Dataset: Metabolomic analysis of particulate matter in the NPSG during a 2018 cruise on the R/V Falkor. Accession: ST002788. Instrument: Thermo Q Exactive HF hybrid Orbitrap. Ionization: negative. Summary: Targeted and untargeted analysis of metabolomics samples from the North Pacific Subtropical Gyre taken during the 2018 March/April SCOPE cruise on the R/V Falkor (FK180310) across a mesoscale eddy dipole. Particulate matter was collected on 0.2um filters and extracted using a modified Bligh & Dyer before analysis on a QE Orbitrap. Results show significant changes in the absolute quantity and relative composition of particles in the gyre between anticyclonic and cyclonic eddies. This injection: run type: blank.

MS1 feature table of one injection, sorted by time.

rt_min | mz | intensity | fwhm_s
10.17 | 319.736 | 1.9e5 | 5
10.17 | 192.874 | 1.2e5 | 6
10.19 | 204.849 | 6.5e5 | 6
10.19 | 214.859 | 4.1e5 | 8
10.19 | 210.840 | 2.0e5 | 6
10.19 | 169.917 | 1.7e5 | 9
10.19 | 96.953 | 1.6e5 | 11
10.19 | 186.891 | 1.1e5 | 13
10.20 | 132.056 | 4.4e5 | 4
10.20 | 108.936 | 4.0e5 | 12
10.20 | 107.035 | 3.5e5 | 4
10.20 | 60.870 | 2.0e5 | 6
10.20 | 110.933 | 1.5e5 | 13
10.20 | 226.907 | 1.5e5 | 7
10.20 | 184.894 | 1.4e5 | 11
10.22 | 150.950 | 5.9e5 | 10
10.22 | 134.864 | 4.2e5 | 13
10.22 | 228.904 | 1.5e5 | 5
10.22 | 160.841 | 1.1e5 | 9
10.23 | 132.867 | 6.0e5 | 15
10.23 | 152.947 | 3.9e5 | 7
10.23 | 151.950 | 1.7e5 | 8
10.23 | 197.808 | 1.3e5 | 5
10.23 | 210.938 | 1.2e5 | 6
10.23 | 153.948 | 9.4e4 | 5
10.25 | 169.833 | 1.9e5 | 5
10.25 | 208.941 | 1.8e5 | 5
10.25 | 166.927 | 1.7e5 | 11
10.25 | 167.836 | 1.5e5 | 6
10.25 | 195.811 | 1.2e5 | 5
10.25 | 162.838 | 9.8e4 | 11
10.25 | 154.944 | 9.1e4 | 8
10.26 | 170.833 | 7.4e5 | 9
10.26 | 132.056 | 5.4e5 | 4
10.26 | 168.836 | 5.0e5 | 9
10.26 | 172.830 | 3.9e5 | 9
10.26 | 91.029 | 3.0e5 | 4
10.26 | 136.862 | 1.9e5 | 15
10.26 | 174.828 | 1.6e5 | 10
10.26 | 136.051 | 1.5e5 | 11
10.26 | 122.035 | 1.2e5 | 13
10.26 | 82.029 | 1.0e5 | 11
10.28 | 75.008 | 2.4e5 | 49
10.28 | 143.107 | 1.5e5 | 7
10.28 | 61.008 | 1.1e5 | 9
10.29 | 60.983 | 6.8e5 | 13
10.29 | 89.023 | 1.4e5 | 14
10.29 | 91.058 | 9.9e4 | 9
10.29 | 213.073 | 9.7e4 | 8
10.31 | 61.017 | 2.0e5 | 6
10.31 | 101.023 | 1.6e5 | 52
10.31 | 231.087 | 1.1e5 | 16
10.32 | 60.957 | 1.9e5 | 16
10.32 | 115.039 | 1.5e5 | 46
10.32 | 125.899 | 1.4e5 | 125
10.32 | 208.949 | 1.2e5 | 32
10.32 | 157.015 | 1.1e5 | 16
10.35 | 60.870 | 3.3e5 | 5
10.35 | 60.974 | 1.3e5 | 9
10.35 | 157.997 | 1.3e5 | 66
10.35 | 136.979 | 1.1e5 | 26
10.37 | 233.103 | 1.5e5 | 16
10.37 | 249.098 | 9.2e4 | 13
10.38 | 190.974 | 7.8e5 | 211
10.38 | 191.975 | 3.5e5 | 155
10.38 | 92.024 | 3.5e5 | 6
10.38 | 87.008 | 3.2e5 | 79
10.38 | 166.054 | 2.0e5 | 54
10.38 | 189.077 | 1.6e5 | 14
10.38 | 263.114 | 1.1e5 | 29
10.38 | 97.065 | 9.1e4 | 5
10.40 | 155.058 | 2.7e5 | 13
10.40 | 71.013 | 1.4e5 | 23
10.40 | 171.138 | 9.3e4 | 27
10.41 | 82.029 | 3.9e5 | 8
10.41 | 81.045 | 3.6e5 | 6
10.41 | 123.901 | 3.5e5 | 59
10.41 | 95.024 | 2.1e5 | 6
10.41 | 60.966 | 1.8e5 | 14
10.41 | 121.040 | 1.6e5 | 15
10.43 | 155.999 | 4.4e5 | 150
10.46 | 61.027 | 2.1e5 | 25
10.46 | 61.004 | 1.6e5 | 10
10.47 | 115.003 | 4.3e5 | 26
10.47 | 157.123 | 2.4e5 | 67
10.49 | 348.870 | 2.0e5 | 31
10.49 | 60.979 | 1.0e5 | 14
10.52 | 128.031 | 1.6e5 | 4
10.54 | 148.051 | 4.8e5 | 6
10.54 | 134.035 | 4.3e5 | 15
10.54 | 136.051 | 4.2e5 | 6
10.54 | 130.040 | 4.1e5 | 6
10.54 | 118.040 | 3.9e5 | 6
10.54 | 157.051 | 3.3e5 | 4
10.54 | 122.035 | 2.8e5 | 5
10.54 | 186.078 | 2.2e5 | 7
10.54 | 147.067 | 2.2e5 | 6
10.54 | 60.957 | 2.1e5 | 9
10.54 | 177.077 | 1.7e5 | 12
10.54 | 108.019 | 1.6e5 | 7
10.54 | 111.019 | 1.5e5 | 6
10.54 | 312.397 | 1.1e5 | 7
10.54 | 190.073 | 1.1e5 | 6
10.55 | 60.975 | 1.1e5 | 12
10.57 | 213.073 | 1.0e5 | 5
10.58 | 60.967 | 2.1e5 | 24
10.58 | 157.015 | 1.2e5 | 6
10.60 | 61.017 | 2.7e5 | 16
10.61 | 61.036 | 2.0e5 | 36
10.61 | 101.060 | 1.7e5 | 74
10.61 | 84.008 | 1.2e5 | 43
10.63 | 61.027 | 2.2e5 | 24
10.63 | 227.336 | 1.6e5 | 20
10.63 | 256.947 | 1.4e5 | 5
10.63 | 60.974 | 1.3e5 | 25
10.63 | 263.912 | 1.1e5 | 6
10.64 | 60.870 | 5.1e5 | 16
10.64 | 124.006 | 1.6e5 | 18
10.64 | 219.087 | 1.5e5 | 49
10.64 | 259.119 | 1.1e5 | 48
10.67 | 116.933 | 1.0e5 | 43
10.67 | 94.963 | 9.3e4 | 6
10.67 | 310.898 | 9.1e4 | 12
10.69 | 128.032 | 4.0e5 | 16
10.69 | 146.024 | 9.7e4 | 30
10.70 | 64.000 | 1.3e5 | 10
10.70 | 213.073 | 1.1e5 | 5
10.75 | 135.970 | 1.5e5 | 27
10.76 | 163.062 | 5.4e5 | 4
10.76 | 118.040 | 4.5e5 | 5
10.76 | 143.070 | 1.9e5 | 60
10.76 | 133.040 | 1.6e5 | 40
10.76 | 185.082 | 1.3e5 | 43
10.76 | 100.039 | 1.0e5 | 16
10.78 | 60.870 | 4.2e5 | 9
10.78 | 375.119 | 2.1e5 | 9
10.78 | 157.000 | 1.3e5 | 65
10.80 | 352.146 | 3.4e5 | 11
10.80 | 129.018 | 3.3e5 | 61
10.80 | 341.109 | 2.2e5 | 14
10.80 | 85.028 | 1.9e5 | 51
10.80 | 227.336 | 1.6e5 | 20
10.81 | 95.979 | 1.9e5 | 59
10.81 | 145.061 | 1.1e5 | 11
10.83 | 115.075 | 3.5e5 | 74
10.83 | 134.960 | 2.3e5 | 25
10.83 | 196.063 | 1.1e5 | 19
10.84 | 60.974 | 1.7e5 | 14
10.86 | 69.008 | 1.6e5 | 5
10.87 | 156.942 | 9.4e4 | 6
10.89 | 130.040 | 4.7e5 | 7
10.89 | 118.040 | 4.6e5 | 5
10.89 | 187.061 | 2.2e5 | 13
10.89 | 173.082 | 1.9e5 | 8
10.89 | 144.056 | 1.9e5 | 16
10.89 | 135.055 | 1.5e5 | 15
10.89 | 216.089 | 1.5e5 | 7
10.89 | 184.062 | 1.3e5 | 5
10.89 | 119.060 | 1.2e5 | 16
10.89 | 119.024 | 1.2e5 | 8
10.89 | 160.062 | 1.2e5 | 4
10.89 | 225.089 | 1.1e5 | 17
10.89 | 96.911 | 1.0e5 | 38
10.89 | 156.056 | 9.2e4 | 19
10.90 | 148.051 | 7.8e5 | 6
10.90 | 65.013 | 7.4e5 | 4
10.90 | 136.051 | 6.4e5 | 5
10.90 | 92.024 | 5.8e5 | 5
10.90 | 121.051 | 5.7e5 | 5
10.90 | 163.062 | 5.6e5 | 7
10.90 | 105.045 | 5.6e5 | 5
10.90 | 68.013 | 5.5e5 | 10
10.90 | 134.035 | 5.5e5 | 5
10.90 | 120.056 | 5.4e5 | 5
10.90 | 66.009 | 5.2e5 | 7
10.90 | 131.035 | 5.2e5 | 5
10.90 | 122.035 | 5.1e5 | 5
10.90 | 157.051 | 5.0e5 | 5
10.90 | 150.066 | 5.0e5 | 5
10.90 | 82.040 | 4.8e5 | 7
10.90 | 82.029 | 4.8e5 | 5
10.90 | 171.067 | 4.7e5 | 5
10.90 | 81.045 | 4.5e5 | 7
10.90 | 175.062 | 4.3e5 | 5
10.90 | 65.997 | 4.2e5 | 11
10.90 | 110.035 | 4.0e5 | 6
10.90 | 133.051 | 4.0e5 | 13
10.90 | 186.078 | 3.8e5 | 7
10.90 | 123.055 | 3.6e5 | 12
10.90 | 159.066 | 3.6e5 | 27
10.90 | 107.024 | 3.3e5 | 7
10.90 | 95.024 | 3.1e5 | 8
10.90 | 124.051 | 3.1e5 | 5
10.90 | 162.066 | 3.0e5 | 5
10.90 | 93.008 | 2.8e5 | 5
10.90 | 121.040 | 2.8e5 | 5
10.90 | 147.067 | 2.8e5 | 16
10.90 | 86.024 | 2.8e5 | 18
10.90 | 111.055 | 2.6e5 | 11
10.90 | 108.019 | 2.6e5 | 5
10.90 | 125.035 | 2.5e5 | 16
10.90 | 138.066 | 2.5e5 | 7
10.90 | 90.009 | 2.4e5 | 19
10.90 | 149.046 | 2.4e5 | 7
10.90 | 202.073 | 2.2e5 | 19
10.90 | 172.062 | 2.2e5 | 14
10.90 | 146.072 | 2.1e5 | 7
10.90 | 198.078 | 2.0e5 | 20
10.90 | 177.077 | 1.9e5 | 8
10.90 | 99.019 | 1.9e5 | 16
10.90 | 114.019 | 1.9e5 | 7
10.90 | 152.046 | 1.8e5 | 15
10.90 | 190.073 | 1.8e5 | 4
10.90 | 111.019 | 1.8e5 | 22
10.90 | 97.040 | 1.8e5 | 15
10.90 | 164.046 | 1.7e5 | 5
10.90 | 137.035 | 1.7e5 | 22
10.90 | 161.082 | 1.7e5 | 42
10.90 | 94.913 | 1.7e5 | 37
10.90 | 96.056 | 1.7e5 | 11
10.90 | 129.055 | 1.7e5 | 114
10.90 | 140.046 | 1.6e5 | 15
10.90 | 201.077 | 1.6e5 | 25
10.90 | 157.015 | 1.6e5 | 21
10.90 | 116.024 | 1.6e5 | 16
10.90 | 146.035 | 1.5e5 | 37
10.90 | 150.030 | 1.5e5 | 5
10.90 | 165.077 | 1.4e5 | 5
10.90 | 183.067 | 1.1e5 | 14
10.90 | 96.008 | 1.0e5 | 5
10.92 | 96.976 | 1.3e5 | 71
10.92 | 263.912 | 9.1e4 | 15
10.93 | 61.001 | 5.9e5 | 14
10.93 | 61.114 | 5.7e5 | 12
10.95 | 339.905 | 1.9e5 | 111
10.95 | 61.009 | 1.6e5 | 34
10.95 | 89.013 | 9.5e4 | 7
10.96 | 121.028 | 2.8e5 | 24
10.98 | 76.969 | 4.2e5 | 91
10.98 | 311.897 | 1.0e5 | 4
10.99 | 61.027 | 2.1e5 | 16
10.99 | 203.093 | 1.8e5 | 37
10.99 | 206.075 | 1.3e5 | 56
10.99 | 74.024 | 1.1e5 | 8
11.01 | 165.019 | 6.6e5 | 20
11.01 | 135.982 | 1.6e5 | 43
11.01 | 249.971 | 1.3e5 | 75
11.04 | 60.957 | 2.6e5 | 27
11.04 | 127.039 | 1.5e5 | 15
11.04 | 61.009 | 1.5e5 | 7
11.04 | 136.979 | 1.3e5 | 7
11.04 | 196.025 | 1.1e5 | 17
11.04 | 97.065 | 9.2e4 | 9
11.05 | 61.017 | 3.0e5 | 14
11.07 | 190.073 | 1.5e5 | 11
11.07 | 156.942 | 1.0e5 | 10
11.08 | 65.013 | 7.4e5 | 4
11.08 | 68.013 | 5.5e5 | 4
11.08 | 148.051 | 5.5e5 | 10
11.08 | 136.051 | 5.0e5 | 5
11.08 | 123.055 | 4.2e5 | 4
11.08 | 122.035 | 4.0e5 | 4
11.08 | 133.051 | 4.0e5 | 4
11.08 | 150.066 | 3.9e5 | 4
11.08 | 107.024 | 3.8e5 | 7
11.08 | 186.078 | 3.4e5 | 12
11.08 | 189.077 | 2.4e5 | 23
11.08 | 134.071 | 2.1e5 | 6
11.08 | 177.077 | 2.1e5 | 10
11.08 | 108.019 | 2.0e5 | 19
11.08 | 69.008 | 1.9e5 | 6
11.08 | 138.030 | 1.4e5 | 13
11.08 | 164.046 | 1.4e5 | 6
11.08 | 94.029 | 1.2e5 | 7
11.08 | 213.089 | 1.1e5 | 11
11.08 | 160.062 | 1.0e5 | 11
11.10 | 61.017 | 2.6e5 | 5
11.10 | 256.947 | 1.1e5 | 5
11.10 | 215.074 | 1.0e5 | 38
11.11 | 146.071 | 2.3e5 | 14
11.11 | 311.898 | 1.2e5 | 8
11.11 | 200.094 | 1.0e5 | 7
11.11 | 64.000 | 9.0e4 | 8
11.13 | 149.994 | 1.3e5 | 74
11.13 | 311.398 | 1.1e5 | 14
11.14 | 61.009 | 1.5e5 | 14
11.14 | 60.974 | 1.3e5 | 20
11.14 | 208.950 | 1.1e5 | 16
11.16 | 160.051 | 2.1e5 | 17
11.16 | 210.078 | 1.7e5 | 24
11.16 | 129.091 | 1.2e5 | 94
11.16 | 228.089 | 1.0e5 | 8
11.19 | 312.397 | 1.1e5 | 13
11.20 | 60.870 | 5.0e5 | 14
11.20 | 192.972 | 3.5e5 | 121
11.22 | 60.966 | 2.7e5 | 22
11.23 | 148.961 | 8.0e5 | 212
11.23 | 84.008 | 1.3e5 | 8
11.23 | 193.973 | 1.2e5 | 56
11.23 | 255.923 | 1.0e5 | 6
11.26 | 136.979 | 9.3e4 | 16
11.31 | 163.062 | 5.1e5 | 12
11.31 | 149.046 | 2.4e5 | 5
11.31 | 198.078 | 1.9e5 | 13
11.31 | 137.035 | 1.4e5 | 9
11.31 | 174.067 | 8.9e4 | 8
11.32 | 61.998 | 1.7e5 | 24
11.32 | 277.130 | 1.1e5 | 31
11.35 | 215.092 | 1.4e5 | 76
11.35 | 61.005 | 1.3e5 | 20
11.35 | 146.024 | 1.1e5 | 6
11.37 | 174.889 | 1.6e5 | 9
11.37 | 227.337 | 1.4e5 | 12
11.38 | 61.027 | 2.6e5 | 33
11.38 | 166.054 | 1.4e5 | 42
11.40 | 60.870 | 5.4e5 | 9
11.40 | 68.013 | 4.7e5 | 7
11.40 | 92.024 | 4.4e5 | 5
11.40 | 110.035 | 2.1e5 | 5
11.40 | 121.040 | 1.6e5 | 7
11.41 | 61.003 | 2.6e5 | 15
11.41 | 174.940 | 1.9e5 | 54
11.41 | 156.942 | 9.3e4 | 14
11.43 | 149.962 | 1.3e5 | 132
11.43 | 312.398 | 1.0e5 | 17
11.45 | 66.009 | 3.6e5 | 7
11.45 | 92.959 | 2.6e5 | 9
11.45 | 193.973 | 1.0e5 | 11
11.48 | 351.041 | 8.1e5 | 24
11.48 | 148.051 | 3.5e5 | 5
11.48 | 124.051 | 1.9e5 | 8
11.48 | 99.019 | 1.1e5 | 7
11.49 | 133.051 | 2.9e5 | 7
11.49 | 201.077 | 1.0e5 | 14
11.51 | 60.974 | 1.7e5 | 57
11.52 | 259.119 | 1.1e5 | 30
11.54 | 208.949 | 1.3e5 | 22
11.54 | 89.023 | 1.2e5 | 25
11.55 | 310.898 | 1.1e5 | 9
11.57 | 391.022 | 1.0e5 | 11
11.60 | 161.045 | 5.2e5 | 75
11.60 | 196.025 | 1.3e5 | 39
11.61 | 96.976 | 1.1e5 | 24
11.63 | 173.045 | 4.1e5 | 84
11.63 | 61.998 | 1.5e5 | 7
11.64 | 92.024 | 3.8e5 | 6
11.64 | 61.027 | 2.4e5 | 27
11.64 | 138.066 | 1.7e5 | 17
11.64 | 61.009 | 1.5e5 | 35
11.64 | 221.067 | 1.2e5 | 42
11.64 | 157.000 | 1.2e5 | 19
11.64 | 219.087 | 9.4e4 | 11
11.67 | 352.146 | 3.2e5 | 12
11.67 | 146.045 | 2.3e5 | 9
11.67 | 185.082 | 1.0e5 | 18
11.69 | 65.013 | 5.1e5 | 12
11.69 | 82.040 | 3.2e5 | 6
11.69 | 375.119 | 2.9e5 | 10
11.69 | 99.019 | 1.4e5 | 15
11.69 | 84.008 | 1.3e5 | 60
11.69 | 158.007 | 9.9e4 | 25
11.70 | 105.959 | 9.1e4 | 30
11.72 | 60.870 | 5.3e5 | 17
11.72 | 191.056 | 3.6e5 | 60
11.72 | 157.015 | 1.5e5 | 34
11.72 | 187.062 | 1.3e5 | 12
11.75 | 134.035 | 3.6e5 | 11
11.75 | 186.078 | 2.3e5 | 13
11.75 | 149.994 | 1.8e5 | 21
11.75 | 202.073 | 1.6e5 | 9
11.75 | 189.040 | 1.4e5 | 62
11.75 | 160.051 | 1.4e5 | 7
11.75 | 127.039 | 1.3e5 | 21
11.75 | 207.953 | 8.9e4 | 16
11.76 | 96.969 | 7.8e5 | 4
11.76 | 92.959 | 5.5e5 | 5
11.76 | 80.916 | 4.9e5 | 4
11.76 | 78.918 | 4.7e5 | 4
11.76 | 346.872 | 4.7e5 | 4
11.76 | 215.074 | 1.1e5 | 42
11.76 | 60.763 | 1.0e5 | 5
11.79 | 131.035 | 3.1e5 | 7
11.79 | 121.040 | 1.4e5 | 5
11.81 | 61.017 | 2.2e5 | 10
11.81 | 89.023 | 1.0e5 | 9
11.82 | 60.870 | 4.9e5 | 7
11.82 | 198.078 | 1.9e5 | 7
11.82 | 144.056 | 1.7e5 | 10
11.82 | 189.077 | 1.7e5 | 12
11.82 | 93.008 | 1.4e5 | 18
11.82 | 146.035 | 1.2e5 | 5
11.82 | 214.080 | 1.1e5 | 18
11.84 | 61.003 | 2.0e5 | 19
11.84 | 157.997 | 1.4e5 | 70
11.84 | 172.062 | 1.2e5 | 19
11.85 | 227.333 | 1.8e5 | 52
11.85 | 310.898 | 1.4e5 | 7
11.85 | 181.071 | 1.0e5 | 13
11.87 | 173.009 | 1.1e5 | 18
11.88 | 87.044 | 2.1e5 | 64
